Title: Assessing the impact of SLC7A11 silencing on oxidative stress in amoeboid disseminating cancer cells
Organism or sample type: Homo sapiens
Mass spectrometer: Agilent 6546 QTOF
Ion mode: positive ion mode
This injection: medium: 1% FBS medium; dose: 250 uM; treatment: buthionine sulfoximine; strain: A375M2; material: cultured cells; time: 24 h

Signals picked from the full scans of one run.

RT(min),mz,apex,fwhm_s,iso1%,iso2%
10.26,290.137,9.6e3,4,-,-
10.26,646.351,8.5e3,5,-,-
10.26,321.226,8.0e3,4,-,-
10.26,631.348,7.4e3,5,-,-
10.26,526.961,7.3e3,5,-,-
10.26,110.059,7.1e3,11,-,-
10.26,337.025,6.8e3,5,-,-
10.28,392.146,1.6e4,4,-,-
10.28,533.214,1.4e4,13,-,-
10.28,779.515,1.1e4,9,-,-
10.28,779.694,9.9e3,11,-,-
10.28,158.080,8.2e3,7,-,-
10.30,290.194,1.2e4,4,-,-
10.30,857.367,1.0e4,9,-,-
10.30,175.033,8.9e3,8,-,-
10.30,544.234,7.2e3,4,-,-
10.31,144.064,3.2e4,7,-,-
10.31,169.132,2.4e4,5,-,-
10.31,573.217,1.6e4,4,-,-
10.31,741.382,1.1e4,5,-,-
10.31,190.179,9.1e3,5,-,-
10.31,857.561,9.0e3,5,-,-
10.31,651.476,9.0e3,6,-,-
10.31,251.101,8.7e3,5,-,-
10.31,684.967,7.7e3,5,-,-
10.31,239.137,7.6e3,5,-,-
10.31,952.407,7.3e3,15,92,-
10.31,837.372,7.2e3,6,-,-
10.31,952.515,7.0e3,15,90,-
10.31,857.259,6.6e3,7,-,-
10.31,363.081,6.1e3,15,-,-
10.33,835.371,4.3e4,4,-,-
10.33,551.235,4.2e4,5,-,-
10.33,295.094,4.1e4,5,17,-
10.33,557.250,3.9e4,4,-,-
10.33,158.116,2.8e4,5,-,-
10.33,727.198,2.6e4,5,-,-
10.33,493.038,2.5e4,6,20,-
10.33,125.070,2.2e4,6,-,-
10.33,535.260,2.1e4,4,-,-
10.33,647.020,2.1e4,5,-,-
10.33,457.069,2.0e4,6,-,-
10.33,183.111,1.9e4,5,-,-
10.33,857.357,1.8e4,7,-,-
10.33,749.177,1.7e4,4,-,-
10.33,455.080,1.7e4,5,27,-
10.33,317.085,1.6e4,4,-,-
10.33,188.028,1.5e4,7,-,-
10.33,325.122,1.5e4,6,30,-
10.33,138.090,1.5e4,5,-,-
10.33,509.005,1.2e4,6,-,-
10.33,341.099,1.1e4,6,-,-
10.33,669.000,1.1e4,6,-,-
10.33,141.065,1.1e4,5,-,-
10.33,515.021,1.1e4,6,-,-
10.33,176.064,1.1e4,4,-,-
10.33,211.386,9.4e3,5,-,-
10.33,779.604,9.1e3,8,-,-
10.33,374.914,8.8e3,21,-,-
10.33,477.065,8.0e3,5,-,-
10.33,479.051,7.8e3,5,-,-
10.33,281.079,7.8e3,4,-,-
10.33,211.402,7.7e3,4,-,-
10.33,499.053,7.7e3,15,-,-
10.33,690.981,6.9e3,6,-,-
10.33,514.224,6.8e3,4,-,-
10.33,1071.461,6.5e3,10,-,-
10.33,553.241,6.4e3,4,-,-
10.33,633.031,6.1e3,5,-,-
10.33,193.132,5.9e3,4,-,-
10.35,355.127,4.4e4,6,16,-
10.35,857.466,9.5e3,15,-,-
10.35,779.425,7.5e3,11,-,-
10.35,857.269,7.1e3,11,-,-
10.36,935.497,2.3e4,8,57,-
10.36,583.290,2.1e4,5,38,-
10.36,609.305,1.8e4,7,-,-
10.36,426.127,1.6e4,5,-,-
10.36,591.354,1.5e4,5,-,-
10.36,347.165,1.4e4,6,35,-
10.36,404.146,1.1e4,12,-,-
10.36,717.383,9.5e3,8,49,-
10.36,930.542,7.1e3,8,-,-
10.36,869.767,6.2e3,12,-,-
10.38,390.157,3.6e4,4,19,-
10.38,479.243,2.4e4,6,47,-
10.38,474.230,2.2e4,9,32,-
10.38,160.041,1.8e4,5,-,-
10.38,597.107,1.6e4,4,-,-
10.38,335.103,1.4e4,5,-,-
10.38,241.029,8.3e3,5,-,-
10.38,870.072,6.8e3,11,-,-
10.40,194.077,1.7e4,5,-,-
10.40,713.331,1.4e4,5,-,-
10.40,790.975,9.5e3,6,-,-
10.40,114.036,8.6e3,4,-,-
10.40,790.886,7.3e3,7,-,-
10.40,565.279,7.2e3,11,-,-
10.40,743.426,6.8e3,20,-,-
10.40,776.396,6.7e3,4,-,-
10.40,1086.962,6.0e3,6,-,-
10.41,103.955,1.4e4,11,-,-
10.41,869.869,1.1e4,7,-,-
10.41,195.111,9.2e3,6,-,-
10.41,759.404,8.3e3,4,-,-
10.41,857.569,7.0e3,14,-,-
10.41,521.253,6.3e3,8,-,-
10.43,210.108,1.4e4,4,-,-
10.43,785.408,6.8e3,7,-,-
10.43,264.046,6.1e3,4,-,-
10.43,201.068,6.0e3,5,-,-
10.45,513.105,3.7e4,5,24,-
10.45,979.523,2.8e4,8,54,21
10.45,501.256,2.5e4,11,59,-
10.45,281.109,1.1e4,6,-,-
10.45,372.150,9.4e3,4,-,-
10.45,974.568,8.7e3,6,61,-
10.45,352.128,6.9e3,21,-,-
10.46,144.064,4.0e4,6,-,-
10.46,295.094,3.7e4,5,-,-
10.46,112.111,3.5e4,5,-,-
10.46,158.116,2.7e4,5,-,-
10.46,183.148,2.6e4,5,-,-
10.46,551.235,2.5e4,4,-,-
10.46,141.101,2.3e4,5,-,-
10.46,557.250,2.1e4,4,-,-
10.46,493.039,2.0e4,7,-,-
10.46,457.069,1.7e4,6,-,-
10.46,727.198,1.6e4,4,-,-
10.46,325.122,1.4e4,5,-,-
10.46,535.262,1.2e4,4,-,-
10.46,384.150,1.1e4,4,-,-
10.46,749.177,1.1e4,5,-,-
10.46,141.065,1.1e4,8,-,-
10.46,114.054,1.0e4,4,-,-
10.46,573.217,8.4e3,4,-,-
10.46,173.106,8.1e3,4,-,-
10.46,362.168,7.0e3,4,-,-
10.46,851.341,6.7e3,4,-,-
10.46,477.062,6.7e3,7,-,-
10.46,684.967,6.2e3,5,-,-
10.46,479.052,5.8e3,4,-,-
10.48,673.336,3.3e4,5,36,-
10.48,713.417,2.9e4,6,47,17
10.48,110.974,1.2e4,8,-,-
10.48,635.380,1.1e4,5,-,-
10.48,100.075,6.2e3,14,-,-
10.50,647.406,2.1e4,4,-,-
10.50,627.315,1.8e4,6,32,-
10.50,653.332,1.8e4,6,40,-
10.50,498.777,8.1e3,6,-,-
10.50,1018.590,7.0e3,12,-,-
10.51,736.427,4.4e4,5,40,-
10.51,1023.549,3.8e4,6,46,22
10.51,757.357,1.9e4,5,38,19
10.51,491.295,9.3e3,4,-,-
10.51,1065.597,9.0e3,19,-,-
10.51,520.792,8.6e3,8,52,-
10.51,1141.926,6.2e3,8,-,-
10.51,269.110,6.1e3,8,-,-
10.51,999.058,5.9e3,14,-,-
10.53,333.145,3.3e4,5,-,-
10.53,1024.549,1.8e4,7,46,-
10.53,1024.565,1.1e4,7,-,-
10.53,1065.727,7.2e3,11,-,-
10.53,318.225,7.0e3,8,-,-
10.53,1065.534,6.7e3,16,-,-
10.53,1141.644,6.5e3,14,-,-
10.53,829.434,6.1e3,4,-,-
10.55,588.406,4.1e4,6,38,-
10.55,346.138,1.2e4,7,-,-
10.55,531.256,6.6e3,5,-,-
10.55,102.942,6.0e3,24,-,-
10.55,118.927,5.9e3,90,-,-
10.56,158.080,2.9e4,7,-,-
10.56,412.860,2.8e4,23,-,-
10.56,130.085,2.6e4,7,-,-
10.56,116.940,2.2e4,36,-,-
10.56,434.842,1.8e4,21,-,-
10.56,376.891,1.7e4,80,-,-
10.56,374.902,1.2e4,63,-,-
10.56,242.915,1.2e4,58,-,-
10.56,258.880,9.7e3,15,-,-
10.56,610.804,7.4e3,26,-,-
10.56,604.788,7.2e3,28,-,-
10.56,130.064,7.0e3,8,-,-
10.56,1073.934,6.9e3,15,-,-
10.56,1073.795,6.8e3,9,-,-
10.56,626.766,6.7e3,13,-,-
10.56,394.850,6.6e3,20,-,-
10.56,1065.739,6.2e3,7,-,-
10.58,236.898,4.2e4,24,-,-
10.58,391.191,2.9e4,5,-,-
10.58,428.826,2.5e4,12,-,-
10.58,198.939,1.9e4,34,-,-
10.58,456.824,1.1e4,21,-,-
10.58,566.842,1.0e4,50,-,-
10.58,318.141,9.8e3,4,-,-
10.58,450.808,9.8e3,21,-,-
10.58,218.888,9.6e3,26,-,-
10.58,414.838,9.2e3,28,-,-
10.58,282.891,8.6e3,19,-,-
10.58,372.868,7.8e3,19,-,-
10.58,588.822,7.7e3,63,-,-
10.58,264.897,7.2e3,19,-,-
10.58,371.989,6.6e3,11,-,-
10.60,717.362,4.3e4,5,39,-
10.60,102.925,3.0e4,24,-,-
10.60,414.128,1.8e4,6,-,-
10.60,345.139,1.3e4,7,-,-
10.60,323.158,1.2e4,8,-,-
10.60,671.341,1.1e4,6,42,-
10.60,140.949,1.1e4,25,-,-
10.60,242.032,1.1e4,10,-,-
10.60,326.866,6.9e3,19,-,-
10.60,632.785,6.8e3,24,-,-
10.60,176.979,6.6e3,27,-,-
10.60,654.767,6.5e3,10,-,-
10.60,1073.804,6.1e3,18,-,-
10.61,780.454,2.6e4,5,34,-
10.61,1067.575,2.0e4,8,53,30
10.61,439.227,1.7e4,6,-,-
10.61,697.357,1.6e4,6,-,-
10.61,801.382,1.6e4,5,-,-
10.61,392.146,8.8e3,6,-,-
10.61,304.885,8.7e3,19,-,-
10.61,226.054,8.5e3,8,-,-
10.61,553.268,8.5e3,8,-,-
10.61,412.185,6.7e3,5,-,-
10.61,1150.711,6.1e3,11,-,-
10.61,277.152,6.0e3,5,-,-
10.61,1006.748,5.9e3,12,-,-
10.63,393.207,1.6e4,12,-,-
10.63,298.868,1.4e4,25,-,-
10.63,1074.063,8.2e3,7,-,-
10.63,1150.497,6.6e3,12,-,-
10.63,1141.633,6.2e3,15,-,-
10.63,1074.137,5.8e3,17,-,-
10.65,542.804,1.4e4,9,63,-
10.65,1006.937,6.3e3,9,-,-
10.65,1073.869,6.2e3,12,-,-
10.65,1006.871,5.9e3,11,-,-
10.65,1006.682,5.8e3,18,-,-
10.66,1150.570,7.6e3,13,-,-
10.66,1073.667,6.4e3,8,128,-
10.68,556.304,1.1e4,7,57,-
10.68,562.340,6.7e3,7,-,-
10.68,1007.004,6.2e3,12,-,-
10.68,1073.730,6.2e3,12,-,-
10.70,740.459,3.6e4,5,35,-
10.70,564.817,3.0e4,7,73,-
10.70,1111.601,2.6e4,7,60,22
10.70,373.211,1.7e4,5,40,-
10.70,575.281,8.5e3,8,63,-
10.71,126.935,7.8e3,58,-,-
10.71,946.917,6.6e3,9,-,-
10.71,396.885,5.9e3,21,-,-
10.73,415.221,1.9e4,5,49,-
10.73,824.480,1.5e4,6,-,-
10.73,423.734,1.3e4,4,-,-
10.73,741.383,1.1e4,6,52,-
10.73,715.368,8.3e3,6,-,-
10.73,382.186,7.0e3,6,-,-
10.73,789.268,7.0e3,6,75,-
10.73,947.116,6.2e3,5,-,-
10.75,103.955,1.6e4,17,-,-
10.75,105.953,7.9e3,17,-,-
10.76,1155.627,2.5e4,7,60,22
10.76,597.294,1.3e4,7,63,-
10.76,578.317,1.0e4,8,72,-
10.76,569.313,6.8e3,11,-,-
10.78,435.217,3.1e4,5,23,-
10.78,439.227,2.7e4,5,-,-
10.78,430.261,6.3e3,4,-,-
10.78,623.299,6.3e3,5,-,-
10.80,395.224,1.6e4,6,51,-
10.80,584.352,8.4e3,7,65,-
10.80,366.961,8.3e3,6,-,-
10.80,362.168,7.6e3,4,-,-
10.81,873.460,3.4e4,5,46,17
10.81,175.033,2.1e4,6,-,-
10.81,784.486,1.9e4,6,43,-
10.81,868.504,1.2e4,5,-,-
10.81,701.487,1.1e4,5,-,-
10.81,403.736,1.0e4,4,-,-
10.81,619.307,1.0e4,10,87,-
10.81,414.127,1.0e4,6,-,-
10.81,382.926,6.5e3,6,-,-
10.83,1199.652,3.0e4,7,58,29
10.83,437.233,1.9e4,9,-,-
10.83,445.747,1.7e4,5,-,-
10.83,606.365,1.2e4,7,59,-
10.83,600.328,1.2e4,9,69,-
10.83,971.930,7.1e3,8,-,-
10.83,810.112,5.8e3,7,-,-
10.85,323.119,2.1e4,5,-,-
10.85,1194.695,7.8e3,6,70,-
10.85,785.408,6.7e3,8,52,-
10.85,415.211,6.3e3,7,-,-
10.85,199.052,6.0e3,12,-,-
10.86,521.305,2.1e4,5,-,-
10.86,158.026,1.7e4,9,-,-
10.86,184.041,1.2e4,8,-,-
10.86,202.051,1.0e4,13,-,-
10.86,201.068,9.7e3,13,-,-
10.86,366.077,8.6e3,13,-,-
10.86,429.886,8.3e3,12,-,-
10.86,197.988,8.2e3,13,-,-
10.86,336.150,7.2e3,4,-,-
10.86,314.168,6.8e3,7,-,-
10.86,784.409,6.0e3,5,-,-
10.86,434.040,5.8e3,5,-,-
10.88,326.129,3.9e4,7,21,-
10.88,1243.678,2.9e4,7,56,23
10.88,460.251,1.8e4,5,-,-
10.88,628.377,1.4e4,6,51,-
10.88,641.321,1.2e4,6,66,-
10.88,386.135,1.1e4,4,-,-
10.88,364.087,1.1e4,4,-,-
10.88,1238.722,7.7e3,6,-,-
10.88,128.069,6.1e3,21,-,-
10.90,470.237,4.0e4,4,40,-
10.90,833.466,3.3e4,5,36,-
10.90,917.486,2.4e4,5,57,-
10.90,197.007,2.2e4,5,-,-
10.90,273.089,2.2e4,5,-,-
10.90,370.096,1.8e4,6,-,-
10.90,828.510,1.3e4,5,53,-
10.90,377.042,1.2e4,6,-,-
10.90,467.760,1.2e4,5,-,-
10.90,417.236,1.2e4,4,-,-
10.90,390.236,1.1e4,4,-,-
10.90,399.024,1.1e4,6,-,-
10.90,622.341,1.1e4,7,68,-
10.90,274.096,1.1e4,4,-,-
10.90,393.008,9.5e3,7,-,-
10.90,425.750,8.8e3,4,-,-
10.90,261.020,8.7e3,5,-,-
10.90,568.970,7.8e3,5,-,-
10.90,912.528,7.6e3,4,59,-
10.90,265.114,7.2e3,5,-,-
10.91,352.127,1.8e4,8,-,-
10.91,251.101,7.7e3,4,-,-
10.91,592.043,5.9e3,13,-,-
10.93,531.216,2.3e4,5,31,-
10.93,144.064,2.1e4,7,-,-
10.93,586.029,1.9e4,15,-,-
10.93,551.235,1.7e4,5,-,-
10.93,382.102,1.3e4,6,-,-
10.93,158.116,1.2e4,5,-,-
10.93,212.036,1.2e4,12,-,-
10.93,647.019,1.2e4,5,-,-
10.93,325.122,1.2e4,5,-,-
10.93,113.005,1.1e4,12,-,-
10.93,114.054,1.1e4,5,-,-
10.93,666.207,9.6e3,5,-,-
10.93,535.266,8.9e3,5,-,-
10.93,761.992,8.2e3,13,-,-
10.93,305.108,7.9e3,5,-,-
10.95,471.057,4.3e4,5,17,-
10.95,557.251,4.1e4,5,-,-
10.95,479.242,3.6e4,5,-,-
10.95,229.153,3.5e4,5,-,-
10.95,348.235,2.8e4,7,19,-
10.95,579.233,2.7e4,4,-,-
10.95,295.095,2.7e4,5,-,-
10.95,1287.703,2.5e4,6,63,25
10.95,112.111,2.1e4,5,-,-
10.95,143.080,2.1e4,5,-,-
10.95,183.148,2.0e4,5,-,-
10.95,141.101,1.9e4,5,-,-
10.95,493.038,1.6e4,6,-,-
10.95,457.069,1.4e4,5,-,-
10.95,110.974,1.1e4,6,-,-
10.95,650.391,1.1e4,7,62,-
10.95,370.218,1.0e4,5,-,-
10.95,141.065,9.9e3,4,-,-
10.95,474.287,9.8e3,4,-,-
10.95,644.355,9.1e3,8,66,-
10.95,455.079,8.9e3,5,-,-
10.95,341.100,7.6e3,4,-,-
10.95,509.004,6.7e3,5,-,-
10.95,1282.749,6.3e3,6,-,-
10.96,877.491,1.5e4,5,55,-
10.96,444.560,1.2e4,14,74,-
10.96,669.000,8.0e3,5,-,-
10.96,663.333,7.9e3,10,96,-
10.96,553.278,6.8e3,4,-,-
10.98,450.240,2.9e4,5,44,-
10.98,492.251,2.4e4,5,62,-
10.98,260.184,1.5e4,5,-,-
10.98,384.149,1.3e4,4,-,-
10.98,961.512,1.1e4,8,52,-
10.98,447.763,9.9e3,5,-,-
10.98,166.046,9.8e3,16,-,-
10.98,489.773,9.6e3,5,70,-
10.98,439.249,8.9e3,4,-,-
11.00,459.236,3.5e4,7,59,-
11.00,1331.730,1.6e4,7,59,27
11.00,672.403,1.6e4,6,54,-
